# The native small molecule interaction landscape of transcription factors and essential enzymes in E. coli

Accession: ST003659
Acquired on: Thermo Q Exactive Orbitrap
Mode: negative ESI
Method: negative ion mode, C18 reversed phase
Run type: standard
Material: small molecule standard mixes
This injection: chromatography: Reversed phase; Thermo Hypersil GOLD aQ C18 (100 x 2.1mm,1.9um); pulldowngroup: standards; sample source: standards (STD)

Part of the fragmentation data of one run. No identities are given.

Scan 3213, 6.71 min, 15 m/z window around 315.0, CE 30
311.17, 999 / 183.01, 576 / 146.96, 318 / 174.96, 216 / 312.17, 196 / 150.95, 128 / 61.99, 120 / 184.02, 85 / 180.96, 69 / 311.29, 68 / 118.96, 65 / 236.91, 59 / 313.17, 57 / 178.95, 57 / 96.96, 51 / 99.04, 50 / 191.95, 46 / 220.93, 45 / 160.98, 44 / 130.98, 41 / 57.03, 41 / 87.01, 40 / 310.92, 38 / 221.93, 36 / 294.95, 34 / 264.90, 33 / 102.99, 32 / 122.96, 32

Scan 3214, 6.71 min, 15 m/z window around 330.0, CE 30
327.31, 999 / 325.18, 601 / 183.01, 382 / 329.29, 278 / 328.31, 240 / 326.19, 151 / 311.28, 109 / 294.94, 76 / 330.29, 76 / 74.99, 74 / 57.03, 56 / 184.02, 53 / 146.96, 50 / 93.00, 50 / 327.18, 50 / 131.04, 48 / 295.25, 48 / 308.96, 47 / 68.99, 45 / 146.06, 45 / 87.01, 40 / 89.04, 39 / 93.04, 38 / 197.03, 37 / 130.98, 36 / 280.97, 36 / 222.96, 34 / 295.94, 34

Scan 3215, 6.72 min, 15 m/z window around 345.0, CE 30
339.20, 999 / 183.01, 636 / 343.30, 529 / 310.92, 450 / 266.93, 326 / 180.96, 302 / 220.93, 218 / 324.94, 200 / 340.20, 197 / 146.96, 192 / 238.94, 178 / 296.94, 177 / 344.31, 170 / 282.93, 168 / 130.98, 167 / 248.92, 129 / 174.96, 123 / 194.98, 123 / 87.01, 120 / 102.99, 104 / 311.28, 96 / 339.29, 95 / 57.03, 95 / 118.96, 90 / 292.91, 89 / 146.06, 88 / 341.20, 87 / 132.98, 79

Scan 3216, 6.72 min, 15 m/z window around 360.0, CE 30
146.96, 999 / 174.96, 862 / 130.98, 589 / 220.93, 429 / 310.92, 391 / 266.93, 306 / 234.94, 277 / 180.96, 258 / 132.98, 252 / 238.94, 251 / 158.98, 240 / 296.95, 239 / 118.96, 222 / 338.96, 221 / 194.98, 219 / 324.94, 201 / 102.99, 183 / 87.01, 181 / 83.05, 180 / 222.93, 167 / 57.03, 167 / 288.94, 155 / 196.94, 155 / 150.99, 154 / 248.92, 147 / 96.96, 146 / 282.93, 140 / 131.98, 138

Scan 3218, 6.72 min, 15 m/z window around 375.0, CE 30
146.96, 999 / 174.95, 735 / 130.98, 502 / 216.97, 355 / 102.99, 337 / 210.07, 317 / 341.22, 269 / 264.90, 237 / 232.95, 216 / 255.23, 197 / 369.21, 195 / 158.98, 186 / 204.95, 183 / 236.91, 152 / 244.96, 151 / 313.22, 150 / 218.97, 146 / 104.98, 140 / 260.94, 132 / 118.97, 130 / 132.98, 126 / 371.21, 123 / 373.18, 118 / 220.93, 108 / 246.96, 107 / 188.97, 99 / 304.91, 97 / 262.94, 96

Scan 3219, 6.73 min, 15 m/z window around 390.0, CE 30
146.96, 999 / 130.98, 914 / 174.95, 653 / 158.98, 508 / 385.19, 488 / 232.95, 424 / 102.99, 419 / 160.98, 382 / 118.96, 344 / 260.94, 323 / 132.98, 276 / 204.95, 257 / 131.98, 142 / 164.93, 136 / 357.20, 133 / 355.18, 123 / 117.00, 112 / 87.01, 112 / 386.20, 107 / 120.95, 100 / 248.92, 96 / 274.96, 95 / 262.94, 95 / 220.93, 94 / 57.03, 93 / 264.90, 90 / 255.23, 88 / 234.94, 87

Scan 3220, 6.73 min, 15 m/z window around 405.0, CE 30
174.96, 999 / 146.96, 945 / 130.98, 675 / 158.98, 363 / 288.94, 184 / 132.98, 183 / 102.99, 154 / 160.98, 138 / 118.96, 120 / 159.98, 99 / 276.92, 77 / 131.98, 76 / 274.96, 75 / 248.92, 74 / 117.00, 64 / 164.93, 59 / 181.05, 53 / 220.93, 41 / 306.91, 39 / 136.93, 38 / 289.94, 37 / 76.97, 36 / 389.26, 36 / 290.93, 33 / 148.96, 33 / 260.94, 33 / 232.95, 32 / 405.28, 32

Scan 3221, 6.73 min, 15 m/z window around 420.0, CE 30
174.96, 999 / 146.96, 939 / 130.98, 232 / 158.98, 135 / 304.91, 122 / 118.96, 88 / 160.98, 87 / 276.92, 83 / 288.94, 81 / 132.98, 70 / 389.26, 61 / 387.28, 50 / 248.92, 49 / 220.93, 38 / 175.96, 33 / 419.30, 33 / 366.88, 33 / 418.90, 29 / 159.98, 27 / 102.99, 26 / 334.91, 26 / 131.98, 25 / 266.93, 24 / 264.90, 23 / 114.99, 22 / 306.91, 22 / 296.93, 21 / 87.01, 21

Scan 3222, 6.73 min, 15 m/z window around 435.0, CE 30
174.95, 999 / 146.96, 982 / 304.91, 174 / 118.96, 82 / 130.98, 65 / 220.93, 44 / 264.90, 42 / 57.03, 42 / 434.87, 42 / 322.89, 41 / 350.89, 38 / 248.92, 34 / 175.96, 33 / 266.93, 29 / 312.91, 29 / 408.89, 27 / 340.90, 26 / 403.27, 26 / 147.96, 24 / 87.01, 24 / 394.87, 22 / 338.89, 20 / 276.92, 20 / 59.01, 20 / 435.30, 20

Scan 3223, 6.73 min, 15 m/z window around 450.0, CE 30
146.96, 999 / 174.96, 899 / 130.98, 492 / 264.90, 403 / 382.86, 288 / 118.96, 268 / 158.98, 253 / 389.26, 251 / 57.03, 226 / 102.99, 219 / 338.87, 203 / 132.98, 184 / 236.91, 183 / 234.94, 164 / 385.19, 164 / 354.87, 161 / 87.01, 158 / 310.88, 158 / 325.18, 151 / 97.06, 147 / 424.87, 144 / 366.87, 141 / 160.98, 130 / 274.96, 123 / 410.85, 120 / 59.01, 119 / 407.27, 114 / 135.00, 112

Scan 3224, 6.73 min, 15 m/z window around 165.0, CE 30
68.99, 999 / 130.98, 737 / 102.99, 642 / 132.98, 490 / 118.96, 292 / 104.99, 206 / 146.96, 152 / 131.98, 145 / 103.99, 94 / 136.93, 83 / 86.99, 65 / 90.97, 26 / 138.93, 21

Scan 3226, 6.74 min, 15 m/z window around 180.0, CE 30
146.96, 999 / 118.96, 553 / 174.96, 70 / 150.95, 38 / 147.96, 25

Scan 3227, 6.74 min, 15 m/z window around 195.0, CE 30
168.96, 999 / 61.99, 724 / 160.98, 504 / 182.98, 248 / 154.95, 246 / 188.97, 166 / 155.11, 148 / 59.01, 146 / 168.95, 135 / 57.03, 134 / 178.93, 131 / 118.96, 129 / 132.98, 119 / 169.96, 109 / 87.01, 98 / 186.97, 86 / 102.99, 83 / 150.94, 79 / 125.10, 78 / 163.95, 77 / 135.04, 73 / 191.11, 72 / 153.09, 71 / 195.14, 69 / 71.01, 61 / 177.90, 61 / 182.96, 56 / 152.97, 54

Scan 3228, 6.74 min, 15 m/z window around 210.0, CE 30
180.96, 999 / 144.01, 386 / 197.99, 272 / 204.03, 255 / 181.97, 181 / 182.96, 177 / 152.97, 146 / 182.98, 122 / 162.95, 110 / 207.01, 103 / 168.96, 97 / 188.97, 92 / 130.98, 73 / 102.99, 69 / 208.96, 66 / 134.96, 64 / 160.98, 48 / 174.99, 45 / 118.96, 44 / 171.02, 44 / 57.03, 44 / 172.00, 43 / 207.14, 43 / 120.95, 40 / 117.00, 39 / 146.96, 32 / 205.03, 31 / 87.01, 30

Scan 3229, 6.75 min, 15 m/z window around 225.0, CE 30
194.98, 999 / 180.96, 809 / 130.98, 485 / 166.99, 410 / 196.94, 364 / 158.98, 301 / 102.99, 249 / 195.98, 235 / 196.99, 231 / 196.98, 199 / 132.98, 192 / 181.97, 154 / 148.98, 153 / 188.97, 148 / 152.97, 136 / 182.96, 128 / 118.96, 116 / 178.93, 115 / 222.98, 111 / 176.97, 100 / 160.98, 100 / 150.99, 71 / 162.95, 70 / 131.98, 67 / 146.96, 65 / 134.96, 63 / 167.99, 61 / 136.97, 57

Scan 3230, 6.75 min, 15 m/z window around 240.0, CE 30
130.98, 999 / 216.97, 850 / 102.99, 759 / 146.96, 624 / 188.97, 552 / 196.94, 467 / 174.95, 408 / 218.97, 312 / 132.98, 278 / 158.98, 266 / 210.96, 253 / 217.97, 241 / 209.00, 198 / 190.97, 189 / 87.01, 177 / 117.00, 170 / 118.96, 152 / 181.00, 145 / 160.98, 144 / 120.95, 140 / 202.99, 133 / 189.97, 130 / 150.99, 114 / 104.98, 108 / 174.99, 104 / 178.93, 96 / 103.99, 95 / 131.98, 92

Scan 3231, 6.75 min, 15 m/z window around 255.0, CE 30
255.23, 999 / 130.98, 308 / 102.99, 199 / 117.00, 154 / 120.95, 85 / 158.98, 71 / 214.99, 58 / 188.97, 53 / 148.95, 53 / 230.98, 48 / 132.98, 47 / 202.99, 41 / 89.01, 39 / 174.99, 39 / 145.00, 38 / 131.98, 33 / 118.00, 29 / 103.99, 28 / 146.96, 27 / 216.99, 27 / 122.95, 27 / 92.96, 22 / 232.95, 21 / 232.98, 19 / 160.98, 19 / 119.00, 18 / 114.99, 17 / 216.97, 16

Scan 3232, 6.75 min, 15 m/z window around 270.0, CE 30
130.98, 999 / 158.98, 591 / 102.99, 213 / 269.25, 203 / 132.98, 189 / 146.96, 168 / 131.98, 134 / 160.97, 129 / 159.98, 112 / 174.96, 93 / 114.99, 75 / 61.99, 74 / 117.00, 61 / 122.95, 48 / 104.98, 47 / 147.97, 41 / 120.95, 41 / 148.95, 40 / 103.99, 37 / 246.96, 36 / 118.97, 35 / 96.96, 30 / 150.95, 30 / 270.25, 27 / 220.93, 26 / 134.04, 25 / 265.15, 25 / 218.97, 20

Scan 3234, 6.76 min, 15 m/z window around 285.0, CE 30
146.96, 999 / 174.95, 857 / 130.98, 550 / 158.98, 285 / 118.96, 155 / 281.25, 154 / 132.98, 143 / 283.26, 137 / 102.99, 125 / 160.98, 97 / 61.99, 92 / 131.98, 70 / 159.98, 42 / 175.97, 39 / 276.92, 38 / 114.99, 34 / 284.27, 33 / 86.99, 33 / 164.93, 32 / 120.95, 32 / 282.25, 31 / 136.93, 27 / 248.92, 25 / 220.93, 25 / 260.94, 21 / 148.95, 21

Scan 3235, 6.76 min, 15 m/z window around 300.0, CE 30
146.96, 999 / 174.95, 712 / 118.96, 158 / 61.99, 48 / 175.96, 31 / 220.93, 31 / 297.15, 27 / 130.98, 25 / 147.96, 24

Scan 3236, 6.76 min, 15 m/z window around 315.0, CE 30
311.17, 999 / 183.01, 689 / 146.96, 367 / 174.95, 244 / 312.17, 231 / 61.99, 133 / 150.95, 128 / 184.02, 108 / 118.96, 100 / 311.29, 95 / 178.95, 71 / 87.01, 70 / 96.96, 68 / 57.03, 62 / 180.97, 60 / 220.93, 54 / 99.04, 53 / 130.98, 48 / 160.98, 46 / 191.95, 46 / 97.06, 41 / 79.96, 41 / 264.90, 39 / 236.91, 38 / 170.03, 38 / 59.01, 37 / 310.92, 36 / 234.94, 36

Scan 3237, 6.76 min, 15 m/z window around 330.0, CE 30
327.31, 999 / 325.18, 638 / 183.01, 403 / 328.31, 280 / 329.28, 253 / 311.28, 167 / 74.99, 125 / 326.19, 123 / 330.29, 78 / 146.96, 77 / 93.00, 58 / 312.28, 57 / 295.25, 57 / 294.94, 53 / 327.35, 53 / 308.96, 52 / 280.97, 49 / 180.96, 48 / 327.18, 47 / 222.96, 45 / 57.03, 43 / 130.98, 41 / 87.01, 40 / 146.06, 39 / 250.96, 35 / 68.99, 35 / 220.93, 34 / 89.04, 33

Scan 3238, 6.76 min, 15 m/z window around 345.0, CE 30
339.20, 999 / 183.01, 761 / 343.30, 610 / 310.92, 393 / 266.93, 332 / 180.96, 315 / 220.93, 285 / 324.94, 255 / 340.20, 241 / 146.96, 229 / 238.94, 226 / 344.31, 202 / 130.98, 197 / 282.93, 170 / 174.96, 163 / 194.98, 153 / 296.94, 144 / 311.28, 123 / 146.06, 120 / 184.02, 105 / 87.01, 103 / 248.92, 101 / 118.97, 98 / 339.29, 98 / 102.99, 95 / 158.98, 94 / 83.05, 90 / 197.03, 86

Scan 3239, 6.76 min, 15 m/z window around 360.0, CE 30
146.96, 999 / 174.95, 868 / 130.98, 735 / 220.93, 452 / 266.93, 356 / 180.97, 321 / 310.92, 302 / 238.94, 300 / 158.98, 284 / 296.94, 268 / 338.96, 249 / 132.98, 241 / 234.94, 232 / 282.93, 226 / 288.94, 207 / 102.99, 206 / 216.97, 199 / 209.00, 189 / 194.98, 186 / 160.98, 185 / 324.94, 182 / 118.96, 163 / 188.97, 154 / 83.05, 151 / 222.92, 136 / 311.92, 135 / 97.06, 129 / 196.94, 129

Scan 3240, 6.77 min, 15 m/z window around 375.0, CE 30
146.96, 999 / 174.95, 779 / 130.98, 520 / 216.97, 349 / 102.99, 311 / 210.07, 247 / 232.95, 229 / 341.22, 176 / 264.90, 169 / 132.98, 154 / 255.23, 148 / 313.22, 145 / 118.96, 144 / 158.98, 139 / 244.96, 134 / 306.92, 116 / 104.98, 112 / 373.18, 111 / 334.91, 109 / 218.97, 108 / 117.00, 108 / 260.94, 103 / 236.91, 103 / 369.21, 97 / 204.95, 94 / 131.98, 93 / 304.91, 91 / 326.90, 90

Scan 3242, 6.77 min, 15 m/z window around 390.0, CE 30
130.98, 999 / 146.96, 929 / 174.96, 652 / 232.95, 465 / 158.98, 436 / 102.99, 359 / 385.19, 337 / 160.98, 300 / 118.96, 247 / 132.98, 244 / 260.94, 241 / 164.93, 202 / 204.95, 148 / 131.98, 128 / 234.94, 118 / 136.93, 114 / 87.01, 102 / 355.18, 100 / 148.96, 98 / 264.90, 98 / 233.95, 97 / 276.92, 95 / 357.20, 92 / 262.94, 90 / 117.00, 86 / 248.92, 80 / 386.19, 80 / 159.98, 78

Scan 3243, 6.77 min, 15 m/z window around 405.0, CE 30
174.96, 999 / 146.96, 920 / 130.98, 637 / 158.98, 406 / 288.94, 173 / 160.98, 170 / 132.98, 156 / 102.99, 145 / 276.92, 112 / 131.98, 96 / 118.97, 90 / 274.96, 77 / 248.92, 76 / 159.98, 62 / 164.93, 61 / 389.25, 54 / 114.99, 51 / 136.93, 50 / 117.00, 46 / 220.93, 45 / 91.76, 42 / 204.95, 41 / 76.97, 40 / 289.94, 38 / 387.28, 37 / 181.05, 37 / 290.93, 34 / 148.96, 33

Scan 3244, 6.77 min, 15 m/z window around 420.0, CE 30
174.95, 999 / 146.96, 988 / 130.98, 203 / 304.91, 154 / 158.98, 116 / 160.98, 87 / 288.94, 86 / 118.96, 84 / 276.92, 74 / 387.27, 54 / 132.98, 50 / 389.26, 47 / 220.93, 46 / 419.30, 45 / 102.99, 34 / 178.95, 31 / 366.88, 31 / 248.92, 31 / 306.92, 31 / 334.91, 29 / 418.90, 27 / 147.96, 22 / 159.98, 21 / 406.88, 21

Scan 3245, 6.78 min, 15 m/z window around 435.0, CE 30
174.95, 999 / 146.96, 939 / 304.91, 187 / 118.96, 92 / 130.98, 59 / 264.90, 52 / 350.89, 47 / 220.93, 46 / 175.96, 37 / 366.88, 36 / 57.03, 35 / 266.93, 33 / 312.91, 30 / 147.96, 30 / 403.27, 29 / 158.98, 28 / 113.06, 23 / 238.94, 23 / 310.92, 23 / 150.95, 22 / 87.01, 22 / 434.87, 22 / 322.89, 22 / 59.01, 22 / 382.86, 22 / 408.89, 22 / 311.17, 21 / 91.75, 21

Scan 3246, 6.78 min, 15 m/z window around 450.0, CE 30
146.96, 999 / 174.95, 679 / 130.98, 535 / 264.90, 302 / 389.25, 233 / 87.01, 213 / 236.91, 212 / 102.99, 209 / 338.87, 206 / 57.03, 201 / 382.86, 188 / 118.96, 175 / 310.87, 171 / 158.98, 168 / 410.86, 159 / 117.00, 157 / 234.94, 137 / 132.98, 133 / 354.86, 125 / 97.06, 115 / 326.90, 114 / 61.99, 114 / 274.96, 112 / 216.97, 111 / 366.87, 107 / 424.87, 106 / 59.01, 102 / 328.88, 96
